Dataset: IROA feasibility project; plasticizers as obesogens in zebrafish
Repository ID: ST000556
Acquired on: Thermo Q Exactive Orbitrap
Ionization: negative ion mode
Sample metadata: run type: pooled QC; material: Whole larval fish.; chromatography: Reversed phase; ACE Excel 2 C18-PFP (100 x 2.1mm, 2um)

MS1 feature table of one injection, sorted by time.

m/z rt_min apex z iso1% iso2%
528.288 12.84 7.1e4 1 26 35
180.973 12.85 1.7e5 - - -
248.960 12.85 1.4e5 - - -
479.283 12.85 7.1e4 1 37 8
92.007 12.87 8.2e4 - - -
309.175 12.88 1.7e5 1 17 -
316.947 12.88 7.2e4 - - -
112.989 12.88 6.5e4 - - -
102.956 12.88 1.8e5 1 1 -
214.051 12.90 5.2e5 1 13 2
249.149 12.91 8.6e4 1 19 -
205.123 12.92 1.3e5 1 13 -
273.111 12.92 1.0e5 1 14 -
526.313 12.92 8.9e4 1 35 6
568.267 12.92 8.5e4 1 31 8
311.169 12.93 4.6e5 1 20 4
524.280 12.94 3.8e5 1 31 4
249.113 12.94 9.9e4 1 12 -
146.966 12.94 9.4e4 - - -
263.166 12.96 1.0e5 1 18 -
383.241 12.97 1.5e5 1 22 4
501.307 12.99 2.8e5 1 28 6
92.025 12.99 1.3e5 - - -
295.155 13.00 1.8e5 1 17 -
353.200 13.00 1.0e5 1 20 -
632.315 13.02 2.3e5 1 33 7
243.196 13.02 1.6e5 1 16 -
554.300 13.02 1.1e5 1 29 33
89.024 13.02 7.4e4 - - -
656.315 13.03 8.2e4 1 37 9
612.329 13.04 1.8e5 1 31 8
544.264 13.05 2.1e5 1 27 6
269.131 13.05 7.5e4 - - -
479.262 13.05 8.2e4 1 29 6
568.267 13.06 1.2e5 1 27 5
385.047 13.07 2.0e5 1 20 36
397.225 13.08 6.8e4 1 27 -
594.301 13.10 6.5e4 1 29 7
129.976 13.10 1.5e5 - - -
104.954 13.10 7.2e4 - - -
538.316 13.11 1.6e5 1 27 -
146.966 13.11 8.6e4 - - -
421.227 13.11 8.2e4 1 25 3
293.176 13.14 5.0e5 1 20 3
526.288 13.14 6.4e4 1 34 -
656.316 13.15 1.9e5 1 35 8
361.163 13.15 1.1e5 1 20 -
578.300 13.15 9.8e4 1 33 38
92.007 13.15 8.7e4 - - -
157.011 13.15 8.0e4 - - -
504.303 13.16 2.1e5 1 26 -
554.301 13.17 3.6e5 1 28 35
224.093 13.19 1.6e5 1 11 -
700.305 13.19 7.6e4 1 38 11
615.337 13.20 9.1e4 1 37 8
475.307 13.21 1.1e5 1 34 6
429.300 13.21 8.6e4 1 30 -
311.169 13.22 3.7e5 1 19 4
345.169 13.24 9.8e4 1 19 -
502.293 13.25 6.2e4 1 26 -
614.347 13.26 6.7e4 - - -
452.277 13.27 1.8e5 1 26 6
526.294 13.27 1.4e5 1 31 4
515.322 13.30 7.9e4 1 30 8
552.331 13.31 1.7e5 1 29 5
271.228 13.31 6.2e4 1 18 -
104.954 13.32 7.7e4 - - -
457.235 13.33 6.8e4 1 31 4
102.956 13.34 2.0e5 - - -
498.931 13.34 1.5e5 1 10 5
92.007 13.34 7.9e4 - - -
119.947 13.34 6.5e4 - - -
248.960 13.35 1.6e5 - - -
146.966 13.35 1.2e5 - - -
316.947 13.35 8.9e4 - - -
241.180 13.37 6.8e4 1 16 -
614.347 13.38 3.3e5 1 37 9
590.348 13.38 2.6e5 1 33 7
433.236 13.38 1.1e5 - - -
629.355 13.39 7.5e4 1 43 11
92.007 13.39 7.2e4 - - -
502.293 13.39 2.0e5 1 26 7
493.277 13.39 1.1e5 1 28 6
528.271 13.41 1.5e5 1 34 -
325.185 13.42 4.5e5 1 20 -
599.321 13.42 1.0e5 1 30 7
608.318 13.43 4.7e5 1 30 7
676.304 13.43 7.7e4 1 30 -
480.307 13.43 7.3e4 1 30 -
530.303 13.44 2.2e5 1 29 36
92.007 13.44 8.5e4 - - -
504.274 13.44 6.2e4 1 28 -
520.267 13.46 9.3e4 1 27 3
85.004 13.47 9.7e4 1 2 -
478.295 13.48 2.7e5 1 26 -
92.025 13.49 1.2e5 - - -
526.295 13.50 1.0e5 1 31 5
293.179 13.52 2.7e5 1 17 3
129.976 13.52 1.7e5 - - -
658.337 13.52 1.3e5 1 38 8
